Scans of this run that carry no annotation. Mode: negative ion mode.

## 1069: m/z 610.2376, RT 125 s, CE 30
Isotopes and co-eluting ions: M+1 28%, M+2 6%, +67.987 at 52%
126.979 7
152.996 74
262.010 23
277.217 97
280.020 16
455.217 21
474.261 47
542.250 100
560.895 6

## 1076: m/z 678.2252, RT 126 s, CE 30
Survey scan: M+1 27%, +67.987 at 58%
147.958 8
152.995 23
195.774 7
197.169 7
277.217 46
307.937 8
333.864 8
408.329 11
474.264 21
542.250 100
601.610 9
610.239 12
632.097 9

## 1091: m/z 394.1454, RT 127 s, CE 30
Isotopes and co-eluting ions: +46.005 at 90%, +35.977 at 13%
83.931 5
99.926 25
100.933 8
256.007 6
326.187 100

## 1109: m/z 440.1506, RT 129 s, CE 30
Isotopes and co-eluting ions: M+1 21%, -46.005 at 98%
81.081 9
99.926 62
100.933 100
116.928 29
144.923 13
145.930 18
148.816 18
148.822 13
148.828 18
148.834 40
148.840 18
148.846 18
148.852 13
254.092 8
349.927 9
359.133 13
377.142 20
395.153 21

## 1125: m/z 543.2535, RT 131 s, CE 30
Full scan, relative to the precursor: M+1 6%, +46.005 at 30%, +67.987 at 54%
96.857 18
129.836 18
148.813 26
148.822 46
148.831 100
148.840 62
148.848 50
148.857 25
148.865 21
148.890 21
152.995 40
278.221 46
307.281 20
419.953 19
445.258 19

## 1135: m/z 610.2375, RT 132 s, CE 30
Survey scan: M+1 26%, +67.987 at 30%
123.859 7
152.996 8
162.875 9
176.849 8
251.020 8
277.217 17
279.233 100
504.310 15
542.249 16

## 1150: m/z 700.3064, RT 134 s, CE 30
90.096 2
101.961 2
112.985 100
115.896 2
152.994 2
158.118 3
279.233 4
301.065 2
431.491 3
443.661 3
471.341 2
541.075 3

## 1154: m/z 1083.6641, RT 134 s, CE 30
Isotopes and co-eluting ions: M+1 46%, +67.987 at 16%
242.080 2
279.233 100
504.310 46

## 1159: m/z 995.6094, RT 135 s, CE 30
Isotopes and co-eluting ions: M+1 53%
214.049 2
279.233 100
476.278 16

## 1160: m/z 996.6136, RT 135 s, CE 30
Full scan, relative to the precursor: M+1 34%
196.038 1
214.048 4
279.233 100
280.236 56
476.278 12
477.281 11

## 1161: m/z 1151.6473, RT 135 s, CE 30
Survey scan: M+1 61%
112.985 100
115.083 6
163.808 7
279.233 42
311.109 5
407.290 8
504.309 23
1078.029 6

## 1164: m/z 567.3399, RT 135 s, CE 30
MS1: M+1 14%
242.080 3
243.083 2
244.084 1
279.233 44
280.236 100
281.239 63
282.242 46
505.312 2
506.315 2
507.318 17

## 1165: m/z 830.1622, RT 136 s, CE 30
110.964 75
174.956 78
264.276 75
311.169 100
405.493 92
465.126 78

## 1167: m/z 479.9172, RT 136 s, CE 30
78.959 4
101.893 3
128.943 3
152.996 4
245.157 3
279.233 28
280.236 100
281.239 65
282.242 78

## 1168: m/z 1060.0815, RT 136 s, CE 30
123.064 82
253.218 91
377.691 80
394.141 78
406.254 82
419.802 82
434.991 94
774.437 94
981.316 100

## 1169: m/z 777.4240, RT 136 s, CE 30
86.037 69
101.084 87
109.095 68
120.001 67
214.761 77
296.825 71
406.822 75
406.852 100
414.954 76
503.210 95

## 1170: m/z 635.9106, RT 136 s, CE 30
107.911 64
116.035 64
138.874 80
237.932 57
279.231 100
298.842 64
342.834 60
356.328 64
511.241 60

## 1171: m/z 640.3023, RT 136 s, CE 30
79.968 39
279.233 100
408.389 38
411.392 39
492.166 45
509.984 46
577.217 47

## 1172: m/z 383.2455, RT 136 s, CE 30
94.879 73
95.991 86
105.006 96
134.876 84
141.877 83
145.061 97
161.826 91
265.217 100

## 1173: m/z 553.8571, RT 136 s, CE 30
105.058 7
106.851 8
148.813 14
148.822 21
148.833 34
148.843 24
148.853 15
152.105 7
191.017 8
242.903 9
279.233 100
302.147 7
340.860 7
350.433 8
359.128 10
507.322 12
542.393 8
545.676 8

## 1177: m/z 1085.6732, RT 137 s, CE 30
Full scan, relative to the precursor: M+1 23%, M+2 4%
242.080 4
279.233 100
280.211 1
280.236 70
281.239 22
504.309 28
505.313 38
506.315 22

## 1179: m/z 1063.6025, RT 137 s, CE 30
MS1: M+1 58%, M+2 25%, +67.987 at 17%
80.046 1
124.073 1
214.049 2
279.233 100
345.077 1
350.923 1
476.278 43
544.266 2
562.348 1
661.223 1
852.786 1

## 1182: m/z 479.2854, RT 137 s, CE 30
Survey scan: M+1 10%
78.959 3
152.996 6
153.999 1
171.006 5
214.048 1
215.052 1
216.053 2
279.233 30
280.236 100
281.239 58
282.242 77
405.260 2

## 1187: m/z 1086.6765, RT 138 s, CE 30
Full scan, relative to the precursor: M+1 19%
135.019 4
213.143 4
279.233 97
280.236 100
281.239 41
282.242 6
380.195 5
409.312 6
504.309 21
505.312 30
506.315 37
507.318 16
679.779 4
921.248 5
954.826 5
957.458 5
1014.766 4
1052.747 5

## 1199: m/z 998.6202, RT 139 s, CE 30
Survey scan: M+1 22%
136.871 2
152.996 6
162.874 2
214.048 4
219.084 3
279.233 94
280.236 100
281.239 45
282.242 10
407.793 4
433.238 3
476.280 7
477.283 9
478.286 14
479.292 8
822.339 2
846.108 3

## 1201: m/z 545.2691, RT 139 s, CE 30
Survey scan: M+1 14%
214.048 2
279.233 37
280.236 100
477.281 8

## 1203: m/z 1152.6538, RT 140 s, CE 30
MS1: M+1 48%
112.986 100
124.978 12
204.836 12
279.233 26
394.890 13
681.848 12
800.067 12
1040.288 16
1066.504 15
1130.773 14

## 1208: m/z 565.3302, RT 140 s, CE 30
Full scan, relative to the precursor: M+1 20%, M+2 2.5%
224.069 1
242.080 3
243.083 1
279.234 53
280.236 100
505.314 12

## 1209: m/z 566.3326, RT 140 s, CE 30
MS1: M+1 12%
224.069 1
242.080 3
243.083 2
244.085 2
279.233 86
280.236 92
281.239 100
504.309 1
505.313 2
506.315 18

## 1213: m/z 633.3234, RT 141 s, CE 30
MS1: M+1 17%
93.066 2
100.958 2
112.985 100
113.989 8
151.083 2
160.166 2
265.806 2
279.234 6
280.236 9
319.096 2
409.104 2
489.336 2
503.366 2
596.803 2
622.266 2

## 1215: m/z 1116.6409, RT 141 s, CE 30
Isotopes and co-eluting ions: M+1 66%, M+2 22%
82.939 5
88.997 6
152.996 45
189.223 6
241.013 16
264.946 6
279.233 6
281.249 29
315.049 14
335.843 6
359.296 5
407.013 7
597.304 100
606.017 6
774.930 6
826.311 6
955.446 7

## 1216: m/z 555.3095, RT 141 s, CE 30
80.037 2
92.865 2
109.921 3
230.000 3
240.966 3
242.079 4
279.233 55
280.236 100
311.864 3
505.314 11

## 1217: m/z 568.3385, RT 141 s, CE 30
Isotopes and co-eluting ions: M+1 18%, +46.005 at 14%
77.925 5
100.933 5
131.890 5
203.982 6
279.233 44
280.236 87
281.239 100
282.242 46
283.245 31
401.998 5
508.321 21

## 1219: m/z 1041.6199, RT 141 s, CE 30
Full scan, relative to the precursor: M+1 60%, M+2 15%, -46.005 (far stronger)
152.996 100
171.006 4
181.932 3
182.821 2
240.028 3
365.069 2
435.251 73
435.285 3
522.284 16
818.981 3

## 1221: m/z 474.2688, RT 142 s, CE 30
148.807 1
148.818 2
148.828 3
148.839 3
148.850 2
148.869 1
157.051 1
181.040 1
196.038 3
214.049 3
240.059 1
277.217 100
393.475 1

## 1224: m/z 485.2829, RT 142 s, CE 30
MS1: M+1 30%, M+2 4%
485.200 1
485.283 100
485.366 1

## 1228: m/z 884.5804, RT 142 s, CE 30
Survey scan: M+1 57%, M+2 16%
214.048 3
279.233 100
407.292 2
476.278 12

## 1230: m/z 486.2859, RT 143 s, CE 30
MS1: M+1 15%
173.484 2
173.493 1
486.286 100

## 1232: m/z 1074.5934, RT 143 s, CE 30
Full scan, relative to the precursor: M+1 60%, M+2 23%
106.899 7
135.018 8
152.996 35
241.012 15
279.234 13
280.237 10
281.249 14
315.049 16
346.712 8
408.667 10
488.384 7
504.308 8
575.814 8
579.511 7
597.304 100
710.622 7
1056.416 7

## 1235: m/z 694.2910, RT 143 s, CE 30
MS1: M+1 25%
82.904 4
110.029 4
146.961 34
163.798 4
174.956 100
181.787 4
186.945 4
242.839 4
279.233 5
279.758 4
549.107 4
550.013 4

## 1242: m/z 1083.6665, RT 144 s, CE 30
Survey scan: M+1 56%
242.080 3
279.233 100
504.309 48

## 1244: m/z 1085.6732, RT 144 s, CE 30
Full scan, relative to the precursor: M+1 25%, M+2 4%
210.914 2
242.080 4
279.233 100
280.236 72
281.239 19
504.309 37
505.313 36
506.316 22
575.952 3
941.382 3

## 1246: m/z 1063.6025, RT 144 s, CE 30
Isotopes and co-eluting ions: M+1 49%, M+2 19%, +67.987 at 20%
108.850 2
152.996 2
189.229 2
214.048 3
262.948 1
279.233 100
319.306 2
336.949 2
359.695 1
407.292 2
407.458 2
454.874 2
476.278 45
491.416 1
544.267 5
593.847 2
700.712 1
1004.295 2

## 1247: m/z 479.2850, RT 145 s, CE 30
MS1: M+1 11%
78.959 6
140.011 1
152.996 12
153.999 2
171.006 10
172.010 2
196.038 1
198.042 1
214.048 2
215.052 1
216.053 2
279.233 28
280.236 100
281.213 1
281.239 54
282.242 75
405.259 4

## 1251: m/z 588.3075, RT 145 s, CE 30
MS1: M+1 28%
145.874 1
156.967 1
196.038 2
200.966 1
214.048 2
274.152 1
279.233 100
303.233 5
349.148 1
351.236 2
476.279 6

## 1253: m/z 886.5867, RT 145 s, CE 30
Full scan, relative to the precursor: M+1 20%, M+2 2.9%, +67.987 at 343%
148.808 2
148.819 3
148.829 5
148.840 5
148.849 2
152.995 1
196.038 2
214.048 4
279.233 100
280.236 87
281.239 31
352.109 1
408.295 2
476.278 7
477.282 12
478.291 17
552.463 2
723.795 2

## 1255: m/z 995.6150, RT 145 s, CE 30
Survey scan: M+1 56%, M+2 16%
214.049 3
279.233 100
476.278 17

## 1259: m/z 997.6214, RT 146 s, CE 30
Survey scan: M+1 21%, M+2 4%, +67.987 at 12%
152.996 7
214.048 5
274.997 1
279.233 100
280.236 78
281.239 21
282.274 1
335.988 1
407.380 1
407.498 1
426.813 1
433.236 3
464.452 1
476.277 10
477.282 17
478.069 1
478.287 11
832.713 1

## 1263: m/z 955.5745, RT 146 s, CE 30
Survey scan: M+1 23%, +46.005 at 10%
140.955 2
146.853 3
193.941 2
214.048 4
279.233 100
280.236 80
281.240 25
469.499 3
476.278 12
477.282 12
478.291 19
857.178 3

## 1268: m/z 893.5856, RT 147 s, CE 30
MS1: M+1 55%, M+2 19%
173.487 3
485.282 100

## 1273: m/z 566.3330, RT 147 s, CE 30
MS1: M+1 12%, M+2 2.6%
168.043 1
224.069 4
225.073 2
226.074 1
242.080 3
243.083 2
244.085 2
279.233 88
280.236 99
281.239 100
485.283 1
504.310 2
505.313 3
506.315 29

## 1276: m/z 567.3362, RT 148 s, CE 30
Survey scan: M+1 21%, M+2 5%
99.925 1
100.933 52
158.975 28
224.069 3
226.074 1
243.083 2
244.085 2
279.233 44
280.236 100
281.239 62
282.242 44
285.022 1
407.293 1
407.405 1
486.287 2
505.314 3
506.315 4
507.318 21

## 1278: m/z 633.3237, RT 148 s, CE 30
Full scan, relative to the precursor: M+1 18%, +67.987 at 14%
100.065 2
104.964 2
112.985 100
113.989 7
263.129 3
280.237 6
421.748 3
496.954 2
505.312 3

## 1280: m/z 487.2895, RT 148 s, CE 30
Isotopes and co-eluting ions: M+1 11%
80.081 1
121.141 1
137.049 1
254.186 1
301.777 1
405.246 1
473.287 1
487.289 100

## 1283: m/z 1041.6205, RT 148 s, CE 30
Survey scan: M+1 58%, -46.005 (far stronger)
78.959 6
102.054 3
152.996 100
171.006 4
174.899 4
210.189 4
313.760 4
402.664 5
435.251 62
522.284 13
579.174 4
701.672 4
719.088 4

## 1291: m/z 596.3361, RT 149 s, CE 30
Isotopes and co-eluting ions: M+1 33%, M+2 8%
96.960 5
152.996 29
155.033 23
220.147 4
221.154 14
241.011 14
242.017 6
276.160 6
279.232 33
280.237 24
315.049 13
323.301 4
358.176 9
362.172 23
375.180 51
376.187 6
543.649 4
596.334 100

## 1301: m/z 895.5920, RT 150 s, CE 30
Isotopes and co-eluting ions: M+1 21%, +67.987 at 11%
79.907 5
91.032 4
95.042 6
148.813 8
148.823 11
148.833 21
148.844 13
148.853 9
148.863 7
189.880 5
485.282 53
486.285 100
487.289 60
691.963 5
713.805 5
846.466 6

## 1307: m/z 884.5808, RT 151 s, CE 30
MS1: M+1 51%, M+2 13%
196.038 4
214.048 2
279.233 100
407.291 3
476.278 21

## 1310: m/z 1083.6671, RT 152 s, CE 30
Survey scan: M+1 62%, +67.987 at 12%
224.069 4
242.080 2
279.233 100
504.310 70
504.353 1

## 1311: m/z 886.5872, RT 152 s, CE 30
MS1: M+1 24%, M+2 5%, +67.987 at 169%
196.038 7
214.048 5
278.013 2
279.233 100
280.236 92
281.240 26
293.701 2
450.687 3
476.277 13
477.281 21
478.286 18
607.776 2
657.247 3
713.139 3
802.160 2

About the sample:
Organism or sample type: Helicoverpa armigera
MS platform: Thermo Fusion Tribrid Orbitrap
Sample: medium: artificial diet; time: early response (0.5-6 h); method: negative mode; treatment: artificial diet with rCanPI-7 protease inhibitor; material: whole larvae; sample source: Early
Dataset: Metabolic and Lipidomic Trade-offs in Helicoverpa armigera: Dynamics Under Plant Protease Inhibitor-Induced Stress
